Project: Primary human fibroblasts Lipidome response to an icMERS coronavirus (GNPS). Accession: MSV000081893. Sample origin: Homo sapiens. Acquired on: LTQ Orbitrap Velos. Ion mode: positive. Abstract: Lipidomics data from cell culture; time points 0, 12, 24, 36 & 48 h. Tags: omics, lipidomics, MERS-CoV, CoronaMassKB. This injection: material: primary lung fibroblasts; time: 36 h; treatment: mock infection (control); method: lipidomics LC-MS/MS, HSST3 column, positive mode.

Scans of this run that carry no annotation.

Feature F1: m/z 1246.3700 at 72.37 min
296.3303 2
352.3936 3
353.3951 2
608.6692 50
609.6729 94
610.6765 43
619.6944 2
636.7003 45
637.7046 100
638.7076 51

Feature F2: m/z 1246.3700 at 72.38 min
608.8488 48
609.8318 88
610.8083 42
636.9167 52
637.8643 100
638.8135 52
639.5151 2
1246.3779 2

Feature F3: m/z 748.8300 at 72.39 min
97.1012 3
109.1008 3
124.9999 3
184.0730 100
244.2626 4
268.3013 3
272.2945 13
282.3137 4
296.3305 4
300.3257 18
338.3773 4
356.3880 21
421.2736 3
422.2789 4
477.3355 6
478.3380 10
730.8171 4
748.8370 23

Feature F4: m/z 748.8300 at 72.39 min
184.0683 10
300.3746 6
356.4118 26
364.2864 14
381.3279 49
385.3192 5
426.4704 5
477.4853 14
478.3874 21
607.7883 4
622.5742 4
688.8098 4
692.7083 14
712.8096 3
713.8983 6
730.2976 8
730.9899 36
731.9065 100

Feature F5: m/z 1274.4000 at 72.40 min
324.3618 2
352.3925 2
619.6923 3
636.7004 49
637.7045 100
638.7076 52

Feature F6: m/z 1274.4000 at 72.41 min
636.9799 55
637.8654 100
638.7656 49

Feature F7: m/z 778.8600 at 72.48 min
371.3898 4
372.4199 4
387.3464 3
392.3727 10
637.7469 2
743.6838 6
760.0914 6
761.0265 31
761.9174 100

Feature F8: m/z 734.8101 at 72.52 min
184.0446 7
356.4265 7
688.9080 2
715.9424 3
716.9802 20
717.8868 100

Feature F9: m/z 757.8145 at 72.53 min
281.0552 14
429.1856 8
503.1296 15
516.6553 7
519.7238 10
533.6735 8
547.7479 8
561.7571 8
575.8425 8
589.8192 12
603.7766 11
617.8053 9
631.7949 14
640.9498 9
645.8060 10
673.8854 9
739.3191 12
739.9447 100

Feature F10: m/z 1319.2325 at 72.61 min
594.8209 17
692.6992 13
695.3401 20
706.9874 14
708.8438 28
709.8040 81
711.7046 14
736.8359 100
737.8834 83
759.7788 15
795.9486 14
867.6909 23
1160.5234 18
1260.2084 44
1267.4706 26
1292.4803 29
1302.4857 53
1303.5381 15

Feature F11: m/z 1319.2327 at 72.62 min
617.0475 11
630.8031 15
681.6324 18
694.7947 14
701.8706 20
708.7616 98
709.7234 50
710.8925 19
722.7913 17
736.8115 100
931.1643 9
1023.4528 10
1203.4170 11
1206.3312 10
1283.5270 12
1286.8171 13
1301.3055 72
1302.1140 16

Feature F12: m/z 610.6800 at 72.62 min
591.9256 100
592.9369 7

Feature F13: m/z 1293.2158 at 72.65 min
666.6132 39
667.9360 12
680.7569 21
681.7368 36
682.8345 24
695.8385 17
709.8591 15
710.8483 15
1022.9398 12
1039.9706 17
1042.0260 22
1217.2996 13
1233.4104 28
1234.6093 17
1257.5209 11
1261.4479 11
1275.4365 100
1276.4283 15

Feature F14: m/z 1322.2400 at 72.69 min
535.7883 12
626.8068 14
669.8073 18
686.6926 14
694.8918 54
695.7830 74
708.9233 16
710.6957 19
711.8059 14
712.7434 30
736.8442 18
737.9348 23
739.8377 13
1264.4117 17
1276.7443 13
1303.9246 27
1304.5635 100
1305.2910 15

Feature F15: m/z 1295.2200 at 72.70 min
666.9178 18
668.6260 20
692.6676 20
694.7638 37
706.8308 30
708.8959 43
720.6628 18
734.7609 22
1035.1217 22
1040.9744 39
1042.1005 18
1042.8855 87
1175.2211 20
1235.3647 31
1252.2667 20
1277.1559 100
1277.9175 29
1278.6315 37

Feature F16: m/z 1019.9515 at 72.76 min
369.4179 100
635.7888 7
637.7604 6
649.7244 20
651.7665 61
663.8232 17
689.7482 24
697.8215 17
703.8641 13
717.7921 9
723.8394 11
731.7762 26
737.8043 43
743.8303 15
757.8058 14
811.9657 13
964.1102 6
1002.0719 37

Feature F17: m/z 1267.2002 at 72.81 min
638.6952 74
639.6608 29
640.6921 33
664.6748 14
680.7385 48
695.0416 12
706.7543 16
784.9728 14
940.0592 16
1047.2263 13
1047.9305 12
1152.2338 14
1166.5253 12
1169.8109 13
1207.1613 22
1230.0112 22
1231.5065 19
1249.5811 100

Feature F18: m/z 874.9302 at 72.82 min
538.7222 3
575.6987 9
577.6636 4
601.6821 6
603.7966 2
801.1207 7
822.1193 9
839.0625 5
840.0662 100
856.4121 5
857.1212 22
858.0507 33

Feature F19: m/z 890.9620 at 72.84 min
566.5933 5
567.8097 5
577.5276 6
591.4193 15
595.7506 4
596.6874 4
603.7131 6
605.7786 6
622.8384 5
623.8478 6
794.0431 4
815.1663 5
838.0743 15
855.2134 6
856.0447 45
872.2830 10
873.0778 50
874.0223 100

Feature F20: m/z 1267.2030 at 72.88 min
639.6100 17
640.7388 15
664.7683 13
666.8875 40
667.7662 16
680.7717 76
692.7610 27
694.8551 17
708.8679 58
1049.5708 19
1143.1680 13
1195.2883 33
1216.3204 19
1234.5183 15
1237.5354 16
1250.8153 14
1251.4899 100
1252.5292 35

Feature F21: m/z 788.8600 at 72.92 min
184.0731 100
185.0767 3
771.8299 3
788.8558 34

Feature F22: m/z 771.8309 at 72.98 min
369.4150 16
504.7202 15
505.6749 7
518.7205 20
520.6035 7
534.7283 7
562.7438 8
576.8083 12
604.8354 7
688.9545 9
702.9362 7
716.9205 9
743.0466 8
744.9856 29
746.0171 12
754.0048 28
754.9719 100
755.8666 15

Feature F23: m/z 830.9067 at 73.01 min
184.0327 12
546.8191 8
562.7914 10
574.8094 11
592.7828 5
689.7837 14
704.9449 5
732.9708 19
746.9531 6
771.0024 6
772.8965 18
775.0822 11
789.0706 8
795.0306 7
796.0015 36
798.9061 8
812.9990 100
814.0710 65

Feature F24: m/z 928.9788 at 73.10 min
627.8528 3
629.8046 3
645.0688 3
658.7632 4
660.8580 3
662.9062 3
855.1332 4
869.0957 6
871.1021 6
873.1101 10
876.1516 5
883.2289 5
893.3574 12
894.1707 19
897.1116 5
910.0698 5
911.1370 75
912.0874 100

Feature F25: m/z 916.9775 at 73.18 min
592.7788 4
632.8746 2
843.2025 5
857.0040 2
864.1305 9
881.0022 6
882.1008 100
898.1637 4
899.1118 32
900.1039 29

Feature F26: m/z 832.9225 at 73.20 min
355.1586 8
520.7820 10
576.7698 10
590.8058 6
797.9960 13
815.0264 74
816.0284 100

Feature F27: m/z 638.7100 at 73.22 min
619.9925 38
620.9238 3
638.7185 100

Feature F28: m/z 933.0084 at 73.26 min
577.7152 21
603.6620 8
605.6734 42
631.7712 9
633.7192 32
635.7758 4
659.7026 20
661.7792 6
687.8279 13
807.9297 7
858.0874 4
877.9900 4
880.1599 11
897.1349 5
898.1039 49
914.2100 8
915.1141 52
916.0955 100

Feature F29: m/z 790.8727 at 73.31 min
184.0505 3
300.3542 6
356.4102 5
534.7024 13
535.7479 6
538.6582 3
552.7212 3
592.8161 19
605.6750 17
730.7949 3
772.2335 6
772.9973 49
773.9509 100

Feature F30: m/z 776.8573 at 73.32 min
97.1012 1
111.1167 1
184.0729 3
216.2318 2
244.2633 1
254.2840 1
268.2994 4
272.2944 16
282.3151 3
296.3306 8
300.3256 33
328.3564 1
356.3876 3
758.8483 4
776.8577 100

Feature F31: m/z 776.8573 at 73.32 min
272.2888 12
296.3345 4
300.3101 27
356.4022 6
392.3625 4
409.3604 2
730.8682 3
758.2892 6
759.0089 34
759.9421 100

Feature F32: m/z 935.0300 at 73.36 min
605.7050 3
633.7374 5
635.7299 3
661.8726 5
663.8246 2
809.9282 3
879.9200 2
899.1693 10
900.1821 11
917.1179 100
918.1433 11

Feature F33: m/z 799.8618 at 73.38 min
435.4698 7
519.5865 10
533.6783 9
547.6831 9
561.7341 7
575.7762 10
603.8045 9
645.8541 8
659.8676 7
667.8521 12
668.9296 17
673.8804 10
687.8546 8
715.8615 11
729.9575 9
743.8964 9
781.9326 100
782.8408 11

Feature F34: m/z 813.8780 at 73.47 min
183.9629 9
519.7568 9
561.7140 9
575.8175 11
589.7900 9
603.7428 10
617.7578 11
631.8491 11
645.8790 11
659.8035 11
673.8910 12
687.8114 10
701.9646 10
715.9200 13
729.9315 13
743.9810 12
757.9382 16
795.9722 100

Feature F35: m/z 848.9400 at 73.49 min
534.8461 8
535.8560 15
590.9297 14
591.9257 35
830.2800 100
831.2865 5

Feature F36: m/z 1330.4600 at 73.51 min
352.3931 4
353.3965 3
647.7264 2
664.7316 48
665.7355 100
666.7389 49

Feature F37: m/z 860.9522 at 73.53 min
225.1134 2
370.4282 5
576.8095 3
577.8378 3
650.8997 7
800.8844 3
802.9308 2
825.0504 3
826.0553 2
842.3163 8
843.2109 44
844.0406 100
844.8715 2

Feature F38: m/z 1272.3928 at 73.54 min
296.3310 3
352.3929 8
353.3959 3
608.6687 92
609.6724 82
636.7000 14
637.7039 15
664.7312 89
665.7351 100

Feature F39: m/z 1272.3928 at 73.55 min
608.8156 84
609.8091 72
610.5107 3
636.8386 13
637.8330 12
664.8972 92
665.8658 100
667.0145 2

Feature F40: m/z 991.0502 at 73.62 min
95.0853 68
97.1011 38
102.0194 31
109.1011 68
115.0755 82
123.1167 39
145.9677 33
160.8860 31
235.0438 33
247.0634 29
296.0217 30
502.4485 30
578.0034 32
680.1609 32
735.6461 30
842.5303 30
864.7356 100
972.9868 64

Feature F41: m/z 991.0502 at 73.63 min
577.6256 12
579.6271 65
605.7104 22
607.7504 14
634.7363 10
661.6705 13
689.7650 100
690.8179 13
691.8509 30
703.7572 13
716.8877 10
717.8633 45
719.8970 15
865.0094 17
865.8048 12
935.0771 18
973.1718 50
974.0974 22

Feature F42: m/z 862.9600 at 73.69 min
124.1121 9
171.1124 18
184.0730 16
203.1390 7
282.3173 5
283.2623 88
311.2939 100
533.5775 4
548.6034 6
549.6141 8
578.4929 4
578.5854 77
591.6714 4
606.6158 73
753.2916 4
777.9199 4
843.9443 8
844.9224 15

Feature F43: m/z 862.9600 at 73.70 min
283.3191 8
311.3481 12
549.8357 3
563.6718 4
577.9265 4
578.7764 26
579.8394 7
580.7900 3
591.6655 3
596.8373 3
604.8188 2
606.8483 26
802.7615 2
804.7736 3
828.1539 4
844.1423 18
845.2620 60
846.0914 100

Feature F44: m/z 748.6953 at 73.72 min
95.0856 2
109.1013 3
111.1171 3
123.1168 2
184.0730 100
185.0762 3
186.0764 2
300.3264 4
338.3790 2
356.3877 3
385.2751 4
520.5822 3
576.6414 3
592.6423 2
702.7460 5
730.8188 4

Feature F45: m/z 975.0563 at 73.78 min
561.6803 4
673.7263 3
675.7314 4
848.9640 4
849.8402 7
896.2219 3
900.0708 7
912.2314 4
914.9955 4
919.0182 3
920.1536 4
922.1669 22
939.6029 13
940.2942 70
956.1713 6
957.2161 56
958.1669 100
959.0103 4

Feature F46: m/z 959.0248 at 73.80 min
631.7419 3
885.1329 4
906.1112 11
924.1155 100
940.2422 3
941.1722 15
942.1616 28

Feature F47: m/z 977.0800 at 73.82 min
675.7430 2
677.7937 4
691.7537 4
703.8151 4
705.8983 4
941.1394 12
942.1632 13
958.5540 8
959.2236 100
960.1610 9

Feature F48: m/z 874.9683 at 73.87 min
562.7597 13
575.6203 8
590.7450 11
618.8445 13
840.1520 7
856.5436 12
857.1921 63
858.0983 100

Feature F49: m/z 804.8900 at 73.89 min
184.0732 1
244.2635 1
268.3000 1
272.2946 4
282.3154 5
296.3311 11
297.3341 1
300.3258 47
301.3293 4
328.3572 3
356.3884 2
786.8782 5
787.8819 1
804.8889 100

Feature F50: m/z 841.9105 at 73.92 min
519.6648 7
547.8138 8
561.7364 10
589.7612 11
603.8044 13
631.8553 7
645.8754 8
659.9343 8
673.8807 8
687.9474 11
701.8903 7
715.9056 9
729.9891 8
758.0066 8
772.0388 9
786.0646 8
824.0437 100
825.0162 8

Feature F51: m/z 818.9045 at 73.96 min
184.2071 2
338.4188 2
562.8363 5
590.7900 3
759.0673 2
773.1686 2
801.0171 26
802.0406 100

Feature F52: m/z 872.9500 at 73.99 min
95.0857 2
109.1012 3
111.1168 2
123.1171 3
137.1326 1
151.1481 3
184.0733 69
854.9227 2
855.9250 4
872.9503 100

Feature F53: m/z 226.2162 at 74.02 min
100.1343 39
138.1701 3
142.1841 2
150.1271 31
166.1629 41
167.1981 100
168.1658 14
180.1788 5
184.1301 12
185.1298 3
190.2225 2
191.1988 2
198.1968 3
209.2075 20

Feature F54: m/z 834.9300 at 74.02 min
97.1016 5
121.9566 4
184.0730 100
263.8343 4
268.2995 29
306.7075 4
309.0251 5
311.6885 5
324.3596 4
338.3761 11
352.3938 6
356.3875 15
447.7703 5
468.3825 5
518.8364 4
534.5615 6
576.6451 6
816.9242 8

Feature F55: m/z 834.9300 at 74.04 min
184.1449 7
268.3351 9
355.1711 10
356.3085 18
357.2730 14
535.6860 8
563.7329 8
576.8470 9
634.9182 9
635.5809 9
680.9501 29
774.8796 12
775.8484 10
776.6880 10
778.9463 9
802.9976 10
816.8616 100
817.9037 83

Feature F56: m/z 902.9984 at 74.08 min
603.7776 12
650.8761 3
868.0498 3
884.3926 12
885.8833 100

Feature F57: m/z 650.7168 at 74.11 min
300.3312 3
328.3823 100
329.0230 4
338.4037 3
356.4221 16
370.4319 7
408.4965 3
454.5400 6
594.6910 2
632.7640 4

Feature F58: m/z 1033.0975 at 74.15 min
94.0114 24
111.1176 28
115.0753 100
129.0585 29
169.8721 26
175.9416 26
202.8732 24
204.1023 67
460.9119 30
539.1324 28
761.7333 27
980.3495 34

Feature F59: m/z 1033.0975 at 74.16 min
733.8894 12
906.3260 11
907.1680 26
907.9957 13
945.2744 18
949.3857 10
950.3254 13
968.1182 33
975.0229 18
977.1780 13
980.2113 41
984.1038 28
987.5577 9
996.6547 11
998.1992 29
1000.0250 52
1015.0586 100
1015.9500 51

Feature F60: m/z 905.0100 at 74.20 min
548.8320 2
549.7098 2
576.7827 3
577.8038 2
603.6472 8
604.7725 4
605.6735 19
607.7001 3
631.8126 3
633.8259 2
651.9387 3
870.2310 4
886.2700 9
887.2400 34
888.0859 100

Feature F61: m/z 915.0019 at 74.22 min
536.7444 5
590.7903 6
618.7913 5
630.8939 7
631.8024 6
646.8009 5
817.1185 15
831.0222 5
854.9510 5
857.0164 15
859.0642 8
873.1534 9
879.1631 12
880.0901 48
881.0262 5
882.8983 9
897.0439 100
898.0844 93

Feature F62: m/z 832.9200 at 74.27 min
227.2460 3
267.0233 3
272.3050 3
281.2137 4
355.1072 16
356.1859 13
520.6781 3
562.5244 3
576.9700 3
577.7803 4
691.7852 4
758.5884 3
787.0815 11
788.8676 5
798.2014 3
801.0072 5
814.8771 38
815.9805 100

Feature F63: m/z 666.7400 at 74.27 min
648.0321 100
648.9709 7

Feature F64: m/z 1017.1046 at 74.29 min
603.8238 6
605.8262 11
661.7896 14
663.9398 6
689.8116 8
715.8516 11
717.9766 11
743.9327 6
746.9176 8
891.9348 11
941.4277 8
954.1160 6
959.2386 6
961.9977 7
964.0811 8
982.2405 32
999.1848 100
1000.2479 71

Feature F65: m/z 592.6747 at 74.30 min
591.6638 26
592.3416 1
592.3856 1
592.4287 1
592.4728 1
592.5125 1
592.6741 100
592.8241 1
592.8642 1
592.9073 1
592.9508 1
592.9954 1

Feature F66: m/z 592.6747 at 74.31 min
574.6436 100

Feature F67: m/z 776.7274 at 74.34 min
97.1009 3
109.1017 4
111.1171 4
123.1174 3
184.0730 100
268.3012 6
272.2941 19
282.3161 7
294.3166 4
296.3304 9
300.3258 33
338.3755 3
385.2739 17
392.2907 4
492.5497 4
520.5811 5
576.6412 5
730.7798 18

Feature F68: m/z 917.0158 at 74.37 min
342.3944 3
576.7238 3
578.7778 3
594.8496 3
631.8130 3
648.8664 4
819.1633 4
851.9293 3
856.3612 3
857.1219 3
858.9856 3
864.0289 3
881.2667 7
882.1128 16
885.1266 3
898.4608 15
899.2812 57
900.0892 100

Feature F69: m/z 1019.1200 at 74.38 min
95.0848 43
97.1012 53
109.1012 65
121.1300 41
123.1172 45
153.1257 37
191.8331 46
243.1274 36
542.1586 35
605.5442 100
641.4236 40
686.6522 39
717.6700 74
719.6905 62
722.9472 38
735.2848 40
892.7910 52
893.5161 39

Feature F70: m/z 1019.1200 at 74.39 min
577.6487 13
605.6568 87
607.8098 5
633.7981 6
689.6844 10
691.8099 9
717.8743 100
719.7983 66
720.4598 5
745.9691 22
747.9392 5
893.0880 7
964.0909 7
983.2108 5
984.2288 8
1000.7262 4
1001.3792 83
1002.3185 18

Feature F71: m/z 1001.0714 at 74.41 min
538.7386 7
676.7716 3
732.1716 2
733.0776 2
927.2913 15
940.4357 2
941.1478 3
943.0725 4
948.2260 6
955.0969 3
956.5177 3
963.1895 2
965.1273 7
966.1963 100
966.8192 4
967.5300 3
983.1182 53
984.1918 28

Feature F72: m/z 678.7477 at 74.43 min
272.2978 49
272.9001 3
282.3029 4
300.3354 100
301.1038 2
310.3691 16
314.3411 4
328.3910 3
340.4062 7
352.4333 4
356.4355 19
440.5277 3
524.7675 3
548.7009 6
590.7823 5
660.8403 21
661.7598 24

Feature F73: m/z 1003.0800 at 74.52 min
106.8806 26
142.8522 28
184.0728 100
203.1439 29
223.8825 21
237.7687 19
246.1710 25
263.0226 24
380.3872 25
407.2318 21
409.1065 26
411.6970 25
429.9446 21
646.8024 24
721.0266 28
853.0859 25
956.0327 27
960.9905 26

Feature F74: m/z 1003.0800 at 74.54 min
635.1785 4
766.1089 4
876.9907 3
878.0287 9
891.0601 4
897.2784 6
929.3535 5
943.0719 9
948.0868 4
950.1543 11
956.2963 6
967.1779 6
968.2700 70
971.0284 3
983.8044 5
985.1265 37
986.2792 100
987.1224 8
